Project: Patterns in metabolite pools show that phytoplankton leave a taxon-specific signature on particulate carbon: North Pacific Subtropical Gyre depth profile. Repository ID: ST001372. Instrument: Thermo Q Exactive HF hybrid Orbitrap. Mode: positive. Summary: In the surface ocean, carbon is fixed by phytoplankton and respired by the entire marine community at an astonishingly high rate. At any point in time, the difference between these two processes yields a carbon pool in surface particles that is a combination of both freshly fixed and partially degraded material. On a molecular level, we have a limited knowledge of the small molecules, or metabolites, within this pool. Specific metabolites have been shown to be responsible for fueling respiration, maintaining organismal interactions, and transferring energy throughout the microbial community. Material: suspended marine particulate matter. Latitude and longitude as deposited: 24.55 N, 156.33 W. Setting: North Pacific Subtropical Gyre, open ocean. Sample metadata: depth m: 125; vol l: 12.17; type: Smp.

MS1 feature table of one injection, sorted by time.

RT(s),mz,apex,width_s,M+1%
265,447.184,1.1e5,3,19
265,442.229,4.4e4,2,-
266,215.175,6.9e4,3,-
266,198.149,3.4e4,3,-
266,465.275,3.0e4,3,59
266,260.128,9.0e4,3,-
267,456.270,4.6e4,3,59
267,461.202,2.9e4,13,-
267,538.288,2.7e4,2,-
267,214.115,2.9e4,19,-
267,415.159,3.2e4,2,-
267,409.243,2.6e4,3,-
268,348.156,8.3e4,3,19
269,167.107,5.8e4,8,-
269,505.275,4.6e4,2,63
269,520.334,2.9e4,2,-
269,288.182,1.4e5,3,13
270,454.746,4.0e4,3,53
270,355.139,4.0e4,10,-
270,214.115,3.3e4,9,-
271,152.057,2.9e4,11,-
272,301.129,7.3e4,4,-
272,263.498,3.7e4,7,43
272,456.163,1.7e5,3,20
272,359.170,1.6e5,4,19
272,422.239,1.6e5,4,24
272,399.163,4.8e4,4,-
272,394.208,3.8e4,3,-
272,99.014,3.2e4,6,-
273,216.095,6.2e4,9,-
273,425.898,4.5e4,2,80
274,442.590,1.8e5,3,55
274,185.154,5.9e4,5,-
274,663.382,2.6e4,2,-
274,209.091,8.5e4,2,-
274,417.175,4.0e4,3,-
274,200.086,3.8e4,2,-
275,340.260,1.9e5,3,20
275,216.095,6.0e4,21,-
275,99.532,4.7e4,90,-
275,385.318,4.3e4,3,-
275,362.242,4.2e4,2,-
275,217.180,3.7e4,3,-
275,601.955,2.8e4,2,-
275,359.110,4.9e4,3,-
275,382.207,4.6e4,3,-
275,357.116,3.5e4,3,-
275,180.054,1.1e5,3,-
275,303.144,9.4e4,3,-
275,364.197,5.5e4,3,-
275,97.515,3.5e4,37,-
275,172.066,3.2e4,2,-
275,381.138,2.8e4,3,-
276,401.179,1.6e5,3,22
276,396.223,6.5e4,3,-
276,361.186,5.9e4,3,-
276,424.254,3.4e4,3,-
276,189.959,3.0e4,26,-
276,446.725,2.7e4,3,-
277,457.788,5.3e4,3,-
277,387.165,3.7e4,5,-
277,199.078,5.5e4,2,-
277,463.237,3.0e4,3,-
277,182.191,2.8e4,4,-
277,359.208,2.8e4,2,-
277,208.083,1.2e5,2,-
277,141.984,5.9e4,21,-
278,172.957,3.9e5,32,4
278,419.190,2.0e5,2,17
278,184.030,3.7e4,13,-
278,111.522,3.6e4,11,-
278,210.099,3.1e4,3,-
278,99.014,3.0e4,3,-
278,345.152,4.9e4,3,-
278,325.199,3.0e4,3,-
278,340.197,2.6e4,3,-
279,408.235,6.8e4,3,42
279,412.560,3.9e4,3,60
279,351.702,3.1e4,4,-
279,99.014,2.7e4,4,-
280,542.294,8.9e4,3,67
282,324.708,3.6e4,2,-
282,488.271,3.5e4,3,-
282,234.093,5.7e4,3,-
282,467.179,3.5e4,2,-
282,493.226,2.6e4,3,-
283,156.991,2.0e5,15,-
284,321.155,3.1e4,3,-
284,641.014,2.6e4,4,108
284,446.725,1.4e5,3,48
284,249.137,4.5e4,3,-
285,336.202,7.2e4,3,-
285,308.171,4.7e4,3,-
285,495.275,3.9e4,3,42
285,297.152,3.1e4,3,-
285,99.014,2.9e4,4,-
285,313.126,2.3e5,3,14
285,303.884,1.4e5,9,-
285,275.889,7.2e4,17,-
285,270.910,6.1e4,11,-
285,266.884,5.0e4,13,-
285,291.144,3.4e4,3,-
285,494.812,3.0e4,6,-
285,287.397,2.6e4,15,-
286,637.818,2.0e5,2,58
286,141.047,1.3e5,2,16
286,99.045,1.2e5,2,-
286,111.044,1.2e5,2,-
286,130.087,1.1e5,2,-
286,151.097,1.0e5,2,-
286,155.107,8.1e4,5,-
286,110.061,7.7e4,2,-
286,96.045,6.9e4,2,-
286,126.055,6.6e4,3,-
286,197.117,5.6e4,4,-
286,173.117,5.1e4,2,-
286,180.990,3.8e4,52,-
286,195.099,2.8e4,4,-
286,111.081,2.7e4,62,-
286,109.102,1.2e5,4,-
286,364.233,5.8e4,3,-
286,301.165,3.7e4,3,-
286,156.991,2.3e5,3,-
286,170.469,9.7e4,9,-
286,209.091,4.3e4,2,-
286,383.727,3.6e4,2,-
286,228.933,2.7e4,11,-
287,166.080,2.9e4,3,-
287,111.522,4.0e4,6,-
287,599.808,3.4e4,2,49
288,420.223,2.7e4,5,-
288,401.179,4.3e4,3,-
289,99.014,3.7e4,4,-
289,480.601,5.5e4,3,71
289,149.956,2.9e4,9,-
290,109.029,2.6e5,1,-
290,99.045,2.6e5,2,-
290,113.060,1.3e5,2,-
290,125.060,8.1e4,2,-
290,115.039,7.4e4,2,-
290,177.055,7.4e4,2,-
290,113.024,7.0e4,2,-
290,126.055,4.9e4,2,-
290,195.123,1.8e5,13,-
290,201.112,3.3e4,4,-
290,571.297,2.6e4,2,-
290,447.184,7.8e4,3,-
290,442.229,5.7e4,3,-
290,216.096,5.5e4,15,-
290,824.378,4.4e4,3,67
290,407.192,3.1e4,3,-
291,419.192,6.9e4,3,-
291,482.260,5.7e4,3,-
291,392.228,3.8e4,3,-
291,440.299,2.5e4,2,-
291,295.178,9.1e4,3,23
291,303.176,3.7e4,3,-
291,198.149,2.8e4,4,-
292,607.350,2.6e4,2,68
292,435.775,5.5e4,2,35
292,364.218,3.0e4,2,-
292,111.522,2.6e4,3,-
293,135.096,1.1e5,2,-
293,364.233,3.3e4,4,-
293,134.090,1.2e5,1,-
293,183.138,3.8e4,5,-
293,489.197,7.0e4,10,23
293,197.154,6.7e4,21,-
293,363.883,4.9e4,3,-
293,304.664,4.6e4,2,27
293,399.978,2.5e4,5,-
294,548.273,3.7e5,2,29
294,322.721,6.8e4,3,37
294,372.250,6.2e4,2,-
294,293.613,6.0e4,2,-
294,570.255,5.1e4,2,27
294,183.112,3.2e4,2,-
295,708.345,3.8e4,2,77
295,99.014,2.5e4,2,-
295,356.693,2.1e5,3,35
295,180.094,1.2e5,4,-
295,285.125,2.7e4,5,-
295,151.055,2.6e5,5,15
295,183.112,4.5e4,4,-
295,185.154,3.8e4,4,-
295,318.182,3.4e4,3,-
295,420.207,2.5e4,2,-
296,265.055,9.1e4,6,-
296,317.075,7.6e4,5,-
296,301.102,7.0e4,6,-
296,122.089,4.9e4,5,-
296,197.097,3.4e4,5,-
296,179.086,3.4e4,4,-
296,180.096,2.6e5,4,-
296,186.149,4.6e4,3,-
296,151.557,3.6e4,5,-
296,277.056,3.5e4,5,-
297,171.568,1.2e5,5,15
297,306.081,6.3e4,5,-
297,824.378,3.9e4,3,88
